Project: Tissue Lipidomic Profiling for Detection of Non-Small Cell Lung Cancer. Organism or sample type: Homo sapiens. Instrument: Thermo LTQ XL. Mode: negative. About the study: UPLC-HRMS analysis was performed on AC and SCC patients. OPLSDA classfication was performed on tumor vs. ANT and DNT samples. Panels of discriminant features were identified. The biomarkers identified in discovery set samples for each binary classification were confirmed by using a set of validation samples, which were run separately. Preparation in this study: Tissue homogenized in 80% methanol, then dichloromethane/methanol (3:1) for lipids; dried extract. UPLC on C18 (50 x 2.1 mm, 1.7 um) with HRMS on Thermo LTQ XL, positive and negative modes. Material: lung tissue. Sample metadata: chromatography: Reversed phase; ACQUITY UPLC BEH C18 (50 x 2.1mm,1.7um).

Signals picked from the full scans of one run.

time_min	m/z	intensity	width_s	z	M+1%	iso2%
1.22	375.2297	3.3e5	11	-	-	-
1.22	546.2804	3.2e5	14	-	-	-
1.22	599.3700	3.0e5	12	-	-	-
1.22	409.2715	2.6e5	10	-	-	-
1.22	915.5827	2.4e5	9	-	-	-
1.22	931.6157	2.3e5	7	-	-	-
1.22	599.3602	1.8e5	12	-	-	-
1.22	401.2452	1.5e5	7	-	-	-
1.22	134.8930	1.4e5	12	-	-	-
1.22	599.2552	1.1e5	11	-	-	-
1.22	245.0296	1.1e5	17	-	-	-
1.22	598.3719	1.0e5	13	-	-	-
1.22	136.8901	8.1e4	10	-	-	-
1.22	144.0188	7.3e4	21	-	-	-
1.22	180.0300	5.7e4	11	-	-	-
1.22	125.0228	5.4e4	12	-	-	-
1.25	505.2765	2.4e5	13	-	-	-
1.25	550.3139	2.2e5	18	-	-	-
1.25	504.2701	2.2e5	12	-	-	-
1.25	416.3738	2.0e5	10	-	-	-
1.25	1124.6255	2.0e5	10	-	-	-
1.25	1199.6455	1.7e5	7	-	-	-
1.25	550.3502	1.4e5	12	-	-	-
1.25	312.2538	1.4e5	9	-	-	-
1.25	624.3502	1.3e5	11	-	-	-
1.25	466.3282	1.2e5	11	1	45	-
1.25	224.0203	1.1e5	23	-	-	-
1.25	149.8308	1.1e5	11	-	-	-
1.25	158.0345	8.0e4	20	-	-	-
1.25	437.2644	7.5e4	13	-	-	-
1.25	109.0391	5.1e4	14	-	-	-
1.28	339.2322	2.9e5	10	1	33	-
1.28	899.5885	1.1e5	9	-	-	-
1.28	514.3114	9.3e4	14	-	-	-
1.28	957.6314	7.4e4	8	-	-	-
1.30	625.3348	1.3e5	12	-	-	-
1.30	697.3554	1.2e5	11	-	-	-
1.30	369.2444	1.0e5	8	-	-	-
1.30	619.3490	7.3e4	8	-	-	-
1.32	472.3634	5.5e5	12	1	31	-
1.32	121.0391	7.6e4	30	-	-	-
1.32	377.2452	7.2e4	12	-	-	-
1.34	498.3793	1.1e5	12	-	-	-
1.34	530.3240	8.9e4	12	-	-	-
1.34	644.3925	8.8e4	9	-	-	-
1.34	191.1064	7.0e4	6	-	-	-
1.34	320.0617	6.8e4	8	-	-	-
1.34	610.3366	6.7e4	8	-	-	-
1.36	207.0135	1.2e5	24	-	-	-
1.36	538.3503	1.0e5	6	-	-	-
1.36	368.0586	9.1e4	46	-	-	-
1.36	842.9386	8.8e4	6	-	-	-
1.36	495.2727	5.3e4	10	-	-	-
1.38	489.3174	2.1e5	19	-	-	-
1.38	309.2792	9.4e4	8	-	-	-
1.38	188.0201	6.5e4	7	-	-	-
1.45	585.3394	3.4e5	13	-	-	-
1.45	558.3316	2.8e5	11	-	-	-
1.45	959.6462	1.3e5	7	-	-	-
1.45	201.0042	1.2e5	58	-	-	-
1.45	487.3660	9.4e4	11	-	-	-
1.48	239.0157	4.7e5	19	-	-	-
1.48	421.1044	4.6e5	10	-	-	-
1.48	419.1076	3.5e5	9	-	-	-
1.48	636.3482	3.3e5	14	-	-	-
1.48	459.2934	3.2e5	14	-	-	-
1.48	492.3087	2.6e5	21	-	-	-
1.48	358.2413	2.6e5	14	-	-	-
1.48	375.2533	2.4e5	10	-	-	-
1.48	417.3006	2.2e5	16	-	-	-
1.48	352.2850	2.1e5	6	-	-	-
1.48	356.2257	2.0e5	14	-	-	-
1.48	416.3164	1.9e5	7	-	-	-
1.48	312.2540	1.8e5	11	-	-	-
1.48	556.3397	1.8e5	9	-	-	-
1.48	453.3207	1.6e5	9	-	-	-
1.48	389.2456	1.6e5	10	-	-	-
1.48	417.2405	1.6e5	14	-	-	-
1.48	326.2693	1.5e5	17	-	-	-
1.48	142.9971	1.4e5	12	-	-	-
1.48	409.2609	1.2e5	15	-	-	-
1.48	438.2706	1.2e5	11	-	-	-
1.48	103.0020	1.0e5	11	-	-	-
1.48	111.0071	8.9e4	28	-	-	-
1.48	142.0911	7.9e4	10	-	-	-
1.48	555.2722	7.4e4	11	-	-	-
1.48	126.0182	6.5e4	10	-	-	-
1.52	173.0078	5.4e5	18	-	-	-
1.52	163.0234	4.8e5	16	-	-	-
1.52	295.2271	4.3e5	11	1	30	-
1.52	236.1044	4.1e5	16	-	-	-
1.52	594.3762	4.0e5	14	-	-	-
1.52	323.2586	3.9e5	14	-	-	-
1.52	507.2719	3.8e5	18	-	-	-
1.52	465.2975	3.7e5	9	-	-	-
1.52	165.0391	3.4e5	16	-	-	-
1.52	351.2534	3.4e5	10	-	-	-
1.52	392.3163	3.3e5	9	-	-	-
1.52	612.3507	3.2e5	16	-	-	-
1.52	412.2856	2.8e5	11	-	-	-
1.52	461.3267	2.8e5	10	-	-	-
1.52	391.2713	2.7e5	10	-	-	-
1.52	473.3078	2.4e5	14	-	-	-
1.52	403.1574	2.4e5	9	-	-	-
1.52	582.3398	2.3e5	12	-	-	-
1.52	231.0308	2.2e5	24	-	-	-
1.52	162.0182	2.0e5	241	-	-	-
1.52	365.2357	1.9e5	6	-	-	-
1.52	266.1507	1.8e5	20	-	-	-
1.52	110.9836	1.8e5	16	-	-	-
1.52	119.0235	1.6e5	21	-	-	-
1.52	116.0238	1.6e5	45	-	-	-
1.52	404.2828	1.5e5	9	-	-	-
1.52	176.0088	1.5e5	37	-	-	-
1.52	409.2946	1.4e5	10	-	-	-
1.52	321.2189	1.4e5	18	-	-	-
1.52	382.2416	1.3e5	9	-	-	-
1.52	131.0334	1.3e5	11	-	-	-
1.52	176.0550	1.2e5	22	-	-	-
1.52	159.0648	1.1e5	147	-	-	-
1.52	169.0857	1.0e5	40	-	-	-
1.52	158.0808	9.8e4	58	-	-	-
1.52	185.0807	9.8e4	14	-	-	-
1.54	121.0027	5.5e5	61	-	-	-
1.54	485.3830	4.7e5	12	-	-	-
1.54	451.3423	4.2e5	16	1	31	-
1.54	407.2562	4.2e5	11	-	-	-
1.54	407.3155	4.1e5	16	1	34	-
1.54	393.3003	4.0e5	9	-	-	-
1.54	434.2933	3.9e5	10	-	-	-
1.54	435.3108	3.4e5	12	-	-	-
1.54	518.3915	3.4e5	14	-	-	-
1.54	174.0394	3.4e5	14	-	-	-
1.54	136.9977	3.4e5	37	-	-	-
1.54	533.3832	3.3e5	14	-	-	-
1.54	479.3364	3.3e5	12	-	-	-
1.54	353.2691	3.2e5	8	-	-	-
1.54	507.3681	3.2e5	16	-	-	-
1.54	412.3058	3.2e5	9	-	-	-
1.54	330.2513	2.9e5	6	-	-	-
1.54	613.3337	2.8e5	14	-	-	-
1.54	309.1732	2.8e5	14	-	-	-
1.54	423.1019	2.8e5	14	-	-	-
1.54	583.2547	2.6e5	22	-	-	-
1.54	411.3108	2.4e5	14	-	-	-
1.54	164.0088	2.3e5	34	-	-	-
1.54	221.1536	2.2e5	18	-	-	-
1.54	476.3133	2.1e5	8	-	-	-
1.54	160.9979	2.0e5	108	-	-	-
1.54	340.2307	2.0e5	10	-	-	-
1.54	321.2426	2.0e5	6	-	-	-
1.54	537.3189	2.0e5	20	-	-	-
1.54	490.3607	1.9e5	12	-	-	-
1.54	311.2010	1.8e5	14	-	-	-
1.54	353.1997	1.8e5	18	-	-	-
1.54	724.3781	1.7e5	10	-	-	-
1.54	425.2570	1.6e5	15	-	-	-
1.54	382.3322	1.6e5	6	-	-	-
1.54	269.2116	1.6e5	16	-	-	-
1.54	322.2742	1.5e5	6	-	-	-
1.54	213.0034	1.5e5	41	-	-	-
1.54	609.4715	1.5e5	14	-	-	-
1.54	151.0134	1.5e5	32	-	-	-
1.54	117.0176	1.4e5	18	-	-	-
1.54	445.2710	1.3e5	10	-	-	-
1.54	338.2697	1.3e5	14	-	-	-
1.54	429.0268	1.2e5	26	-	-	-
1.54	152.0086	1.2e5	20	-	-	-
1.54	319.2275	1.2e5	18	-	-	-
1.54	315.2532	1.1e5	12	-	-	-
1.54	173.0443	1.1e5	22	-	-	-
1.54	529.3727	1.0e5	12	-	-	-
1.54	227.0200	1.0e5	13	-	-	-
1.56	327.2531	5.0e5	12	1	30	-
1.56	548.2953	4.4e5	14	-	-	-
1.56	395.3157	4.0e5	12	-	-	-
1.56	339.2534	4.0e5	16	1	26	-
1.56	375.2296	3.9e5	12	-	-	-
1.56	437.2669	3.8e5	16	-	-	-
1.56	122.0231	3.7e5	16	-	-	-
1.56	311.1680	3.7e5	14	-	-	-
1.56	483.3681	3.4e5	14	-	-	-
1.56	166.0132	3.0e5	20	-	-	-
1.56	663.3747	2.8e5	16	-	-	-
1.56	136.0137	2.6e5	26	-	-	-
1.56	463.2843	2.5e5	12	-	-	-
1.56	164.9928	2.4e5	35	-	-	-
1.56	416.2837	2.1e5	14	-	-	-
1.56	311.0006	2.0e5	23	-	-	-
1.56	116.9269	2.0e5	7	-	-	-
1.56	479.2782	1.8e5	16	-	-	-
1.56	525.3193	1.8e5	12	-	-	-
1.56	578.2846	1.7e5	12	-	-	-
1.56	341.2690	1.6e5	14	-	-	-
1.56	151.0246	1.3e5	20	-	-	-
1.56	515.3729	1.2e5	14	-	-	-
1.56	215.0198	1.2e5	15	-	-	-
1.56	177.0039	1.2e5	13	-	-	-
1.56	353.1597	1.2e5	17	-	-	-
1.56	106.0030	1.2e5	34	-	-	-
